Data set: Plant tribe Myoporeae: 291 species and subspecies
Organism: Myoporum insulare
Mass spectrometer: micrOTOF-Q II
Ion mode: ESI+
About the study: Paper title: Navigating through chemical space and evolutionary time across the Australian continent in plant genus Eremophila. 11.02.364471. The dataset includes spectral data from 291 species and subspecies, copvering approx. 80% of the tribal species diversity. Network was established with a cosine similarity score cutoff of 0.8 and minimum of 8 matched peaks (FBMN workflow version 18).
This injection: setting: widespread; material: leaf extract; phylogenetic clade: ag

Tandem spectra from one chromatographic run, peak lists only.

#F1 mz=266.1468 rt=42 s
(73.0261, 10);(84.9595, 20);(85.0294, 14);(87.0439, 29);(99.0411, 13);(104.1066, 100);(122.0774, 14);(140.9152, 10);(156.9769, 9);(172.9785, 9);(182.9645, 17);(200.9801, 12);(214.9116, 9);(218.9789, 15).

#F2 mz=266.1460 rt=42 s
(73.0254, 6);(84.9606, 13);(85.0284, 12);(87.0431, 25);(99.0433, 10);(104.1065, 100);(105.1071, 11);(109.0261, 10);(122.0721, 17);(154.9806, 7);(172.9775, 7);(182.9595, 28);(200.9719, 13);(218.9809, 9).

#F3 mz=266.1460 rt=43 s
(69.0348, 7);(73.0282, 9);(84.9588, 6);(85.0284, 10);(87.0430, 16);(99.0449, 11);(104.1064, 100);(105.1094, 6);(122.0708, 4);(127.0447, 6);(154.9666, 5);(182.9656, 5);(200.9737, 9);(214.9192, 5).

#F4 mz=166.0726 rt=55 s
(69.0475, 5);(77.0400, 14);(78.0429, 6);(79.0543, 17);(81.0333, 15);(91.0543, 27);(92.0567, 6);(93.0701, 30);(95.0480, 14);(103.0533, 60);(105.0425, 5);(105.0643, 8);(120.0809, 100);(121.0795, 13).

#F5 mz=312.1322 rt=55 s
(69.0476, 11);(70.0683, 15);(72.0483, 14);(72.0801, 11);(86.0963, 21);(100.0757, 10);(134.0578, 20);(162.0600, 12);(171.1908, 10);(198.0775, 100);(198.1890, 10);(211.0716, 14);(269.1136, 19);(296.0718, 12).

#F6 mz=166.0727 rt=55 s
(77.0386, 14);(79.0582, 7);(81.0326, 9);(91.0535, 22);(93.0701, 11);(95.0506, 4);(103.0546, 49);(104.0577, 8);(107.0429, 3);(118.0381, 3);(120.0815, 100);(121.0807, 9);(132.0557, 4).

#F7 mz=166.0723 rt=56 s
(77.0422, 15);(79.0537, 9);(81.0343, 15);(91.0558, 23);(93.0700, 16);(94.0742, 6);(95.0490, 7);(103.0540, 56);(104.0545, 5);(107.0482, 7);(109.0582, 5);(120.0810, 100);(121.0603, 7);(121.0848, 7).

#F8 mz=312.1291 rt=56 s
(69.0745, 20);(84.0827, 18);(86.0988, 16);(101.1153, 19);(134.0645, 24);(162.0677, 21);(163.0689, 24);(194.1495, 30);(196.1659, 31);(198.0781, 100);(199.0889, 19);(221.0877, 20);(303.2089, 15).

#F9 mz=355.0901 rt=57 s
(69.0353, 3);(89.0365, 4);(107.0449, 3);(135.0447, 5);(145.0260, 13);(163.0391, 100);(164.0459, 14).

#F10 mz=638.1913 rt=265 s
(71.0506, 6);(85.0275, 16);(129.0552, 15);(147.0697, 4);(163.0389, 31);(168.0649, 100);(169.0678, 9);(169.1382, 4);(255.0496, 4);(314.1224, 7);(325.0913, 31);(330.1057, 4);(492.1558, 25);(493.1446, 9).

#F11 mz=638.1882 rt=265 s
(71.0504, 14);(85.0273, 21);(97.0247, 7);(129.0537, 11);(147.0657, 11);(150.0646, 9);(163.0390, 28);(164.0417, 11);(168.0674, 100);(169.0712, 16);(325.0968, 32);(326.0911, 7);(492.1555, 41);(493.1527, 8).

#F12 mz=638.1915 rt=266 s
(71.0504, 11);(85.0279, 16);(129.0546, 11);(147.0686, 6);(163.0396, 44);(168.0643, 100);(169.0722, 7);(210.0865, 5);(325.0947, 27);(326.0876, 9);(326.1260, 10);(471.1341, 5);(492.1475, 45);(493.1478, 16).

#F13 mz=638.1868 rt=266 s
(71.0484, 13);(85.0286, 15);(122.0624, 4);(129.0552, 10);(147.0623, 7);(163.0388, 35);(168.0649, 100);(169.0629, 8);(314.1264, 5);(325.0949, 32);(326.0867, 6);(492.1489, 31);(493.1544, 6);(493.2515, 4).

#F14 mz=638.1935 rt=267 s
(71.0498, 13);(85.0276, 27);(97.0313, 6);(129.0579, 12);(147.0757, 6);(150.0523, 8);(163.0386, 54);(164.0430, 7);(168.0662, 100);(169.0690, 16);(181.0533, 6);(325.0950, 33);(492.1554, 34);(493.1650, 12).

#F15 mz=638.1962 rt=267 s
(71.0487, 7);(85.0273, 11);(129.0545, 24);(147.0625, 9);(163.0389, 46);(168.0664, 100);(169.0685, 12);(181.0418, 5);(314.1212, 6);(325.0910, 37);(326.0919, 6);(492.1513, 47);(493.1530, 15);(638.1883, 9).

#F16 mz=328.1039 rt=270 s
(103.0521, 21);(131.0488, 100);(132.0520, 11);(133.0587, 7);(134.0599, 16);(135.0426, 22);(147.0301, 5);(162.0557, 17);(163.0445, 8);(198.0723, 7).

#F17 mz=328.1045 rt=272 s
(77.0384, 5);(103.0532, 7);(107.0519, 5);(116.0504, 5);(122.0283, 3);(131.0488, 100);(132.0590, 8);(134.0685, 9);(135.0505, 6);(147.0427, 8);(162.0536, 17);(163.0417, 4).

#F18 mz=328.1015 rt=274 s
(91.0553, 4);(103.0495, 12);(106.0639, 4);(107.0512, 8);(131.0488, 100);(132.0520, 12);(134.0582, 11);(135.0429, 8);(147.0421, 8);(149.0588, 7);(162.0590, 12);(180.0619, 8);(181.0636, 6);(198.0761, 5).

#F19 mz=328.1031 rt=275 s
(103.0535, 9);(107.0491, 8);(123.0424, 6);(131.0496, 100);(132.0529, 8);(134.0604, 7);(135.0477, 6);(149.0500, 3);(162.0549, 17);(163.0368, 3);(181.0413, 4);(198.0720, 5).

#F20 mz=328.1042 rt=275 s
(103.0543, 19);(118.0566, 4);(125.0648, 3);(131.0499, 100);(132.0508, 8);(134.0600, 12);(135.0404, 6);(147.0407, 6);(162.0563, 19);(163.0396, 7);(180.0619, 3);(198.0749, 11).

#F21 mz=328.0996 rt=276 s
(103.0547, 10);(131.0494, 100);(132.0500, 8);(134.0594, 9);(135.0463, 6);(144.0347, 4);(147.0387, 3);(149.0440, 3);(162.0560, 10);(163.0431, 5);(180.0639, 3).

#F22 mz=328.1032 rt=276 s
(103.0554, 8);(116.0484, 4);(131.0500, 100);(132.0526, 10);(134.0570, 8);(135.0416, 5);(136.0455, 3);(147.0449, 3);(149.0528, 5);(162.0523, 10);(163.0437, 4);(164.1257, 3);(165.0530, 3);(180.0985, 3).

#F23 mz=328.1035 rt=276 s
(103.0556, 5);(107.0470, 4);(116.0551, 4);(131.0481, 100);(132.0521, 10);(134.0599, 14);(135.0500, 8);(149.0491, 4);(150.0523, 3);(162.0559, 16);(163.0410, 5);(169.1368, 3);(180.0674, 4);(198.0749, 4).

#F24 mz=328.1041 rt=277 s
(103.0584, 6);(107.0478, 8);(131.0484, 100);(132.0527, 11);(134.0620, 8);(135.0448, 11);(147.0450, 4);(149.0553, 6);(152.0734, 5);(162.0526, 17);(163.0399, 7);(180.0644, 4);(198.0752, 9);(311.2517, 4).

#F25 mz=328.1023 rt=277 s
(77.0374, 4);(103.0547, 7);(116.0495, 3);(131.0490, 100);(132.0552, 10);(134.0603, 10);(135.0424, 11);(147.0495, 3);(149.0552, 2);(162.0604, 5);(163.0379, 7);(180.0635, 3);(198.0740, 3);(238.0420, 2).

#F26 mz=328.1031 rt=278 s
(79.0625, 3);(97.0238, 3);(103.0543, 5);(107.0479, 7);(108.0552, 3);(131.0500, 100);(132.0517, 10);(134.0595, 11);(135.0461, 6);(162.0562, 8);(163.0484, 4);(180.0603, 4).

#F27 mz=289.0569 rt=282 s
(111.0038, 5);(117.0349, 5);(123.0436, 7);(135.0395, 5);(139.0395, 4);(145.0272, 10);(153.0174, 100);(154.0219, 7);(163.0389, 52);(187.0359, 5);(205.0640, 5);(271.0679, 4).

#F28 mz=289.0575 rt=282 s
(111.0064, 10);(123.0389, 12);(135.0433, 6);(145.0247, 9);(153.0190, 100);(154.0185, 11);(163.0389, 96);(164.0445, 18);(179.0342, 7);(187.0403, 5);(231.0551, 5).

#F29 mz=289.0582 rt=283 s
(103.0506, 6);(117.0333, 7);(123.0415, 6);(135.0438, 10);(139.0371, 5);(145.0354, 6);(153.0192, 100);(154.0196, 9);(154.0735, 5);(163.0396, 89);(164.0419, 11);(187.0352, 8);(247.0807, 5).

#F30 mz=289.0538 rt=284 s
(89.0374, 5);(117.0381, 7);(135.0464, 7);(139.0371, 4);(145.0307, 10);(151.0541, 5);(153.0182, 100);(154.0208, 10);(163.0397, 54);(164.0377, 11);(179.0351, 6).

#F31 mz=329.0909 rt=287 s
(103.0525, 10);(103.0728, 10);(105.0491, 5);(107.0494, 14);(131.0496, 100);(132.0524, 13);(135.0442, 36);(163.0428, 7);(181.0514, 6).

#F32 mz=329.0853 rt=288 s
(77.0404, 4);(103.0567, 10);(104.0515, 4);(107.0479, 16);(108.0532, 8);(131.0493, 100);(132.0533, 8);(135.0448, 48);(147.0495, 6);(163.0408, 14);(181.0428, 5);(283.1286, 4).

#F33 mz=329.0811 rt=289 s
(77.0398, 3);(103.0523, 14);(107.0482, 11);(131.0484, 100);(132.0509, 9);(135.0441, 33);(136.0484, 4);(163.0389, 10);(164.0653, 3);(181.0448, 9).

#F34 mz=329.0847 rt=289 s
(79.0576, 4);(103.0548, 9);(104.0579, 3);(107.0511, 12);(131.0491, 100);(132.0558, 5);(135.0441, 35);(153.0498, 6);(163.0371, 15);(164.0494, 3);(182.0460, 3).

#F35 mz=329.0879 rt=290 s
(77.0406, 2);(103.0531, 14);(107.0482, 21);(131.0493, 100);(132.0517, 10);(133.0655, 3);(135.0470, 27);(136.0437, 3);(136.0648, 3);(163.0382, 20);(164.0382, 3);(181.0464, 6);(277.2991, 2).

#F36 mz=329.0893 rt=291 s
(77.0341, 4);(79.0551, 3);(103.0546, 9);(104.0590, 2);(107.0508, 6);(131.0494, 100);(132.0531, 15);(135.0455, 35);(136.0473, 4);(163.0393, 19);(181.0566, 4).

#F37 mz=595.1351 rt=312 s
(71.0482, 19);(85.0277, 32);(129.0554, 35);(147.0680, 17);(287.0554, 83);(288.0617, 18);(289.0696, 100);(290.0652, 7);(331.1064, 5);(399.1121, 6);(417.1179, 5);(449.1132, 23);(450.1021, 5);(451.1175, 5).

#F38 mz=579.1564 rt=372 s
(71.0525, 8);(85.0281, 19);(129.0540, 24);(263.0568, 4);(271.0601, 100);(272.0598, 22);(273.0778, 35);(274.0768, 6);(433.1168, 32);(434.1105, 12);(441.0999, 8).

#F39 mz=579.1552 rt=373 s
(71.0486, 14);(85.0279, 16);(129.0532, 18);(147.0655, 10);(271.0568, 100);(272.0644, 12);(273.0780, 35);(274.0920, 4);(383.0987, 6);(433.1259, 26);(434.1179, 11);(435.1161, 5);(441.1149, 4).

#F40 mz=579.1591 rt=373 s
(71.0489, 12);(85.0279, 21);(129.0565, 13);(147.0722, 6);(271.0587, 100);(272.0656, 12);(273.0752, 34);(274.0726, 4);(339.1054, 5);(364.8251, 5);(383.1325, 4);(433.1172, 39);(434.1143, 14);(434.3481, 4).

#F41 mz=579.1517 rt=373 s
(71.0486, 11);(85.0295, 26);(103.0395, 3);(129.0551, 11);(147.0686, 7);(195.0514, 3);(271.0591, 100);(272.0726, 16);(273.0776, 38);(339.0932, 4);(433.1151, 32);(434.1195, 12);(435.1089, 5);(435.2749, 3).

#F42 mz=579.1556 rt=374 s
(71.0486, 15);(85.0295, 17);(129.0546, 18);(147.0674, 9);(271.0613, 100);(272.0651, 14);(273.0745, 39);(274.0916, 5);(315.0970, 4);(423.1180, 6);(433.1132, 50);(434.1154, 12);(434.1888, 9);(435.1139, 4).

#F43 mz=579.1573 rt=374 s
(71.0499, 6);(85.0285, 11);(129.0567, 12);(147.0649, 7);(271.0597, 100);(272.0573, 12);(273.0802, 24);(315.0968, 4);(339.0986, 4);(433.1096, 37);(434.1037, 8);(435.1298, 4);(441.1363, 3);(461.3246, 4).

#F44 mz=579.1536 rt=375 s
(69.0332, 3);(71.0476, 12);(85.0279, 14);(129.0557, 11);(147.0635, 11);(271.0599, 100);(272.0627, 15);(273.0734, 35);(274.0841, 3);(315.0900, 6);(383.1259, 4);(433.1116, 39);(434.1191, 12);(435.1306, 5).

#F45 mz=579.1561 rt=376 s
(71.0484, 10);(72.0576, 5);(85.0288, 16);(129.0543, 15);(147.0737, 5);(271.0635, 100);(272.0614, 24);(273.0723, 41);(423.2026, 4);(433.1121, 62);(434.1242, 13);(435.1017, 5).

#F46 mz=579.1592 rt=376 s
(71.0521, 3);(85.0301, 4);(129.0557, 12);(147.0640, 5);(271.0601, 100);(272.0626, 8);(273.0774, 17);(273.1538, 3);(433.1164, 36);(434.1116, 9);(435.1191, 4);(451.1079, 3);(504.2043, 3).

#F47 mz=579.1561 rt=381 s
(71.0512, 2);(85.0284, 7);(129.0578, 4);(147.0672, 3);(271.0604, 100);(272.0668, 15);(273.0731, 2);(433.1153, 42);(434.1128, 9);(435.2012, 2).

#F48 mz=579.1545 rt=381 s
(71.0495, 3);(85.0277, 6);(129.0546, 4);(271.0600, 100);(272.0622, 10);(273.0636, 2);(433.1129, 33);(433.2803, 1);(434.1132, 11);(434.2242, 1);(435.1188, 2);(435.1560, 3).

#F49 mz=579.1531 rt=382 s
(71.0469, 3);(85.0279, 6);(86.0303, 2);(129.0565, 4);(147.0687, 2);(271.0595, 100);(272.0652, 13);(273.0735, 2);(433.1111, 39);(434.1118, 8);(434.2250, 1);(579.1519, 1).

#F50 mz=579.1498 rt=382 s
(71.0475, 3);(85.0300, 7);(87.0467, 1);(129.0528, 4);(271.0611, 100);(272.0660, 15);(273.0650, 1);(433.1118, 43);(433.2426, 3);(434.1190, 14);(435.0938, 3).

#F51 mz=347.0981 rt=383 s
(69.0701, 8);(77.0343, 7);(79.0521, 6);(97.0653, 5);(103.0539, 10);(107.0485, 10);(131.0490, 100);(132.0498, 8);(135.0443, 12);(149.0560, 6);(163.0386, 15).

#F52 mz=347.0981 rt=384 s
(79.0538, 6);(103.0537, 12);(107.0481, 10);(131.0495, 100);(132.0518, 11);(135.0436, 12);(142.0317, 3);(142.0867, 2);(145.0273, 2);(149.0598, 4);(163.0371, 14);(164.0434, 2);(181.0490, 4);(284.1822, 2).

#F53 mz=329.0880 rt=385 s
(79.0524, 5);(103.0545, 15);(104.0519, 2);(107.0522, 8);(131.0501, 100);(132.0540, 7);(135.0441, 13);(151.0471, 2);(163.0382, 7);(181.0555, 3).

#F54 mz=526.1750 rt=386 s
(103.0533, 5);(107.0474, 5);(131.0487, 100);(132.0494, 9);(135.0449, 15);(136.0388, 3);(153.0566, 4);(163.0398, 14);(181.0541, 11);(182.0501, 3);(311.1064, 5);(313.1378, 3);(329.0493, 3);(347.1113, 5).

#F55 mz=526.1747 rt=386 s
(79.0609, 4);(107.0466, 7);(131.0486, 100);(132.0514, 10);(135.0455, 26);(136.0457, 4);(149.0560, 6);(153.0570, 6);(163.0397, 28);(181.0492, 24);(311.0972, 6);(329.1033, 4);(330.0949, 4);(347.1207, 4).

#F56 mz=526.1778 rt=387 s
(79.0532, 3);(103.0524, 4);(107.0480, 4);(131.0489, 100);(132.0551, 8);(135.0445, 26);(153.0531, 4);(163.0374, 25);(181.0531, 21);(181.0942, 6);(182.0555, 3);(311.0869, 14);(312.0954, 3);(347.1044, 8).

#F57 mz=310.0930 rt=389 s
(103.0582, 8);(107.0464, 4);(131.0495, 48);(132.0526, 3);(134.0587, 9);(135.0656, 3);(147.0438, 15);(147.0923, 3);(163.0368, 10);(180.0650, 100);(181.0750, 9);(181.1460, 3).

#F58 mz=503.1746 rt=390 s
(85.0272, 16);(137.0606, 100);(161.0584, 14);(175.0785, 53);(176.0780, 9);(187.0757, 13);(199.0768, 18);(251.1057, 8);(263.1141, 8);(279.1035, 24);(291.1024, 13);(311.1237, 33);(312.1327, 8);(323.1279, 28).

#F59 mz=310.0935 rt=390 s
(67.0571, 3);(79.0500, 2);(103.0541, 11);(131.0486, 40);(132.0497, 7);(134.0604, 7);(135.0534, 2);(147.0451, 8);(162.0498, 3);(162.0848, 3);(163.0367, 7);(180.0670, 100);(181.0685, 13);(191.0907, 2).

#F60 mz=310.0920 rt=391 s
(92.0706, 2);(103.0521, 9);(109.0323, 2);(119.0567, 2);(131.0486, 38);(132.0558, 6);(134.0619, 6);(135.0434, 4);(137.0692, 3);(147.0432, 8);(162.0546, 3);(163.0359, 12);(180.0658, 100);(181.0679, 18).

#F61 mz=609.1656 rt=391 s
(71.0514, 3);(85.0270, 9);(129.0530, 7);(147.0491, 11);(147.1036, 4);(163.0463, 10);(301.0684, 100);(302.0695, 16);(303.0829, 12);(325.0882, 5);(463.1231, 46);(464.1233, 15);(464.2264, 3);(465.1388, 4).

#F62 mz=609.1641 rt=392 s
(71.0489, 7);(85.0294, 10);(129.0563, 11);(147.0636, 8);(163.0358, 7);(301.0709, 100);(302.0755, 18);(303.0874, 26);(309.1042, 3);(325.0945, 7);(463.1245, 58);(464.1249, 11);(465.1324, 4);(609.1550, 4).

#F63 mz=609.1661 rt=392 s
(71.0492, 8);(85.0294, 11);(129.0552, 13);(147.0659, 7);(163.0425, 3);(301.0703, 100);(302.0753, 15);(303.0862, 50);(304.0886, 4);(309.1073, 3);(413.1272, 3);(463.1244, 53);(464.1269, 15);(465.1367, 5).

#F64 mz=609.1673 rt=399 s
(71.0490, 10);(85.0292, 16);(129.0554, 15);(147.0651, 8);(281.0653, 2);(301.0717, 100);(302.0751, 15);(303.0869, 76);(304.0896, 7);(345.0972, 4);(413.1281, 3);(463.1241, 52);(464.1270, 12);(465.1389, 4).

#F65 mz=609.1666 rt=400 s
(71.0494, 10);(85.0282, 16);(129.0553, 15);(147.0660, 7);(281.0639, 2);(301.0715, 100);(302.0762, 15);(303.0864, 68);(304.0892, 6);(345.0977, 3);(413.1271, 3);(463.1242, 56);(464.1288, 12);(465.1388, 4).

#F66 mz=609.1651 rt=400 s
(71.0491, 9);(85.0286, 14);(129.0550, 14);(147.0662, 8);(301.0713, 100);(302.0743, 16);(303.0865, 70);(304.0903, 6);(345.0985, 3);(413.1230, 3);(431.1358, 2);(463.1236, 59);(464.1298, 12);(465.1348, 6).

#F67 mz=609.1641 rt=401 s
(71.0487, 8);(85.0287, 15);(129.0551, 14);(147.0654, 8);(301.0712, 100);(302.0745, 17);(303.0869, 69);(304.0914, 6);(345.1013, 4);(413.1246, 3);(431.1375, 3);(463.1249, 55);(464.1275, 14);(465.1346, 5).

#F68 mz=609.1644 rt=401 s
(71.0485, 9);(85.0282, 15);(129.0553, 14);(147.0653, 7);(301.0708, 100);(302.0739, 13);(303.0865, 70);(304.0894, 6);(345.0981, 3);(413.1241, 3);(431.1332, 2);(463.1238, 54);(464.1272, 12);(465.1355, 4).

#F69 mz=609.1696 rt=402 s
(71.0492, 11);(85.0285, 18);(129.0553, 16);(147.0657, 8);(281.0684, 2);(301.0720, 100);(302.0742, 15);(303.0867, 76);(304.0909, 6);(345.0994, 3);(413.1281, 3);(463.1253, 54);(464.1275, 12);(465.1338, 5).

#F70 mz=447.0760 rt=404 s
(69.0322, 5);(147.0855, 5);(165.0265, 4);(183.1093, 4);(195.0344, 11);(219.0358, 9);(233.1685, 6);(263.0556, 6);(271.0605, 100);(272.0654, 12);(369.0950, 4);(383.0969, 4);(395.1117, 5);(437.1701, 4).

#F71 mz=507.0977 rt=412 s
(131.0520, 9);(163.0424, 8);(331.0840, 100);(332.0907, 38);(332.1647, 11);(333.1479, 6);(507.1019, 5).

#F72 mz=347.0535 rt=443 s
(103.0524, 10);(107.0501, 3);(126.0184, 2);(131.0492, 100);(132.0514, 9);(135.0459, 2);(163.0417, 21);(181.0027, 10);(183.0023, 3).

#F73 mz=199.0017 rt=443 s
(77.0384, 100);(79.0551, 72);(89.0401, 29);(90.0477, 15);(95.0478, 16);(99.0005, 13);(105.0488, 13);(107.0489, 52);(118.0421, 93);(125.0164, 91);(127.0127, 24);(135.0443, 22);(153.0156, 14);(154.9893, 14).

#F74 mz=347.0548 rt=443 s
(103.0554, 8);(107.0512, 2);(131.0497, 100);(132.0568, 7);(135.0443, 2);(150.0441, 2);(153.0112, 2);(163.0398, 25);(164.0444, 3);(181.0044, 12);(183.0059, 2);(201.0271, 2).

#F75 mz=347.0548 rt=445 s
(79.0546, 1);(103.0537, 10);(107.0514, 1);(131.0489, 100);(131.1322, 1);(132.0511, 10);(135.0459, 2);(150.0294, 3);(153.0131, 2);(163.0400, 21);(164.0397, 2);(181.0058, 12);(183.0059, 4);(199.0184, 1).

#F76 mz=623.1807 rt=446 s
(71.0471, 3);(71.0683, 3);(85.0330, 3);(129.0550, 9);(315.0864, 100);(315.2507, 3);(316.0863, 19);(317.0984, 12);(318.1078, 3);(476.3966, 3);(477.1398, 57);(478.1412, 16);(479.1558, 3).

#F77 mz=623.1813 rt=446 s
(71.0492, 4);(85.0277, 11);(129.0559, 5);(315.0883, 100);(316.0877, 18);(317.1015, 11);(477.1411, 54);(478.1437, 23);(478.3713, 3);(479.1488, 5);(623.1830, 3).

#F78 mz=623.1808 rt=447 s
(71.0479, 6);(85.0269, 13);(129.0543, 6);(147.0683, 6);(315.0873, 100);(316.0899, 17);(317.0998, 12);(318.1181, 2);(477.1410, 65);(478.1437, 13);(479.1419, 7).

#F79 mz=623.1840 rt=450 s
(85.0269, 5);(129.0543, 3);(147.0638, 4);(304.0983, 3);(315.0867, 100);(316.0839, 19);(317.0879, 8);(461.1388, 3);(477.1382, 51);(478.1449, 19);(623.1797, 4).

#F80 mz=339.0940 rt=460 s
(69.0347, 9);(85.0258, 5);(97.0297, 6);(131.0748, 8);(134.0255, 5);(145.0273, 41);(146.0298, 8);(177.0547, 100);(178.0599, 12).

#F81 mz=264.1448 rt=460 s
(81.0698, 11);(83.0490, 100);(84.0522, 8);(108.0595, 4);(124.0752, 17);(138.0859, 5);(148.0746, 24);(162.0876, 5);(164.1060, 9);(166.0904, 29);(167.0856, 5);(177.1286, 4);(190.0900, 6);(247.1591, 4).

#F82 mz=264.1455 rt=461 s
(81.0715, 6);(82.0296, 11);(82.0976, 5);(83.0491, 100);(93.0665, 6);(108.0452, 17);(110.0288, 6);(124.0753, 25);(148.0764, 23);(149.0826, 6);(162.0930, 12);(164.1071, 7);(166.0880, 42);(190.0831, 10).

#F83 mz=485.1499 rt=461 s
(71.0503, 24);(85.0291, 20);(127.0627, 4);(129.0541, 12);(145.0600, 4);(147.0685, 6);(177.0564, 100);(178.0565, 11);(179.0762, 4);(190.0220, 4);(195.0753, 4);(287.0859, 4);(339.1155, 10).

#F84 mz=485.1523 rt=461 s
(71.0487, 31);(85.0287, 40);(129.0571, 17);(130.0574, 5);(137.0515, 4);(145.0265, 4);(147.0602, 6);(177.0541, 100);(178.0605, 10);(195.0632, 8);(233.0967, 6);(287.0968, 5);(339.1046, 18);(340.1198, 6).

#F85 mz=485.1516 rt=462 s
(71.0488, 26);(85.0286, 45);(97.0277, 5);(129.0543, 18);(147.0751, 7);(177.0561, 100);(178.0590, 22);(179.0813, 8);(195.0687, 5);(205.0525, 6);(305.1376, 5);(339.1107, 13);(340.1057, 5);(340.1377, 8).

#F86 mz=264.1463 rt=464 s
(79.0549, 4);(81.0693, 11);(82.0297, 9);(83.0488, 100);(84.0487, 6);(93.0714, 6);(108.0430, 9);(124.0764, 24);(148.0773, 28);(162.0916, 10);(164.1050, 15);(166.0843, 36);(167.0912, 5);(197.0146, 4).

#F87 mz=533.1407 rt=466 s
(99.0432, 5);(109.0323, 5);(127.0383, 16);(147.0436, 100);(148.0481, 5);(165.0543, 14);(166.0589, 6);(232.0743, 5);(291.0762, 8);(395.1023, 35);(396.0921, 10).

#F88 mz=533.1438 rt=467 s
(109.0272, 8);(127.0408, 13);(147.0442, 100);(147.1273, 7);(165.0532, 19);(191.1411, 5);(305.1193, 7);(354.1159, 7);(395.1014, 43);(396.1040, 6).

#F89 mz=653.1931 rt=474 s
(177.0642, 6);(345.0986, 100);(346.0953, 21);(346.1964, 4);(507.1533, 33);(508.1513, 15);(509.1797, 7).

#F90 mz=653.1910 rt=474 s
(85.0268, 5);(177.0528, 4);(345.0965, 100);(346.0965, 26);(347.0994, 5);(507.1475, 69);(507.3624, 6);(508.1551, 17);(509.1472, 5);(653.2006, 6).

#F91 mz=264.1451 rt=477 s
(80.0493, 4);(81.0686, 7);(82.0260, 4);(83.0488, 100);(84.0509, 4);(108.0467, 3);(120.0857, 5);(124.0757, 36);(148.0762, 21);(149.0784, 3);(162.0884, 3);(164.1117, 8);(166.0871, 33);(167.0884, 3).
